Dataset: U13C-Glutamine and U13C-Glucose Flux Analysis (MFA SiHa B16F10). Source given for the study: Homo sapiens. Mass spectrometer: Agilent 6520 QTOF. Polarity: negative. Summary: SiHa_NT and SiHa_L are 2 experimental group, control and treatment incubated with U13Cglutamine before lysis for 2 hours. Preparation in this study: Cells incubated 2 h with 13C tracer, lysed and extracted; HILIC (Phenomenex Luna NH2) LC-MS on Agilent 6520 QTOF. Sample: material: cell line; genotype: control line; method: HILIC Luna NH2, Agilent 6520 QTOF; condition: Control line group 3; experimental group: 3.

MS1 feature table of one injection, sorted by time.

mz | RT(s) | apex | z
281.108 | 121 | 1.2e3 | -
306.070 | 121 | 1.0e3 | -
176.982 | 122 | 2.1e3 | -
233.925 | 122 | 2.0e3 | -
310.902 | 122 | 1.8e3 | -
304.065 | 122 | 1.7e3 | -
318.147 | 122 | 1.5e3 | -
404.230 | 122 | 1.1e3 | -
210.928 | 123 | 1.8e3 | -
552.329 | 123 | 1.1e3 | -
249.037 | 124 | 3.2e3 | -
389.120 | 124 | 1.4e3 | -
361.189 | 124 | 1.3e3 | -
391.282 | 125 | 1.8e3 | -
607.380 | 125 | 1.2e3 | -
416.278 | 126 | 1.5e3 | -
134.973 | 127 | 1.2e3 | -
61.989 | 127 | 1.2e3 | -
449.170 | 127 | 1.1e3 | -
192.069 | 128 | 1.6e3 | -
406.165 | 129 | 1.1e3 | -
327.017 | 129 | 1.1e3 | -
617.341 | 129 | 1.0e3 | -
450.342 | 130 | 2.0e3 | -
275.105 | 130 | 1.7e3 | -
336.896 | 130 | 1.1e3 | -
194.939 | 131 | 2.5e3 | -
433.291 | 131 | 2.2e3 | -
604.338 | 131 | 1.5e3 | -
448.270 | 131 | 1.2e3 | -
261.126 | 131 | 1.2e3 | -
494.309 | 133 | 1.3e3 | -
281.106 | 133 | 1.2e3 | -
461.286 | 134 | 1.5e3 | -
186.112 | 134 | 1.3e3 | -
431.214 | 134 | 1.2e3 | -
607.372 | 134 | 1.0e3 | -
425.303 | 135 | 1.5e3 | 1
568.354 | 135 | 1.1e3 | -
578.344 | 135 | 1.1e3 | -
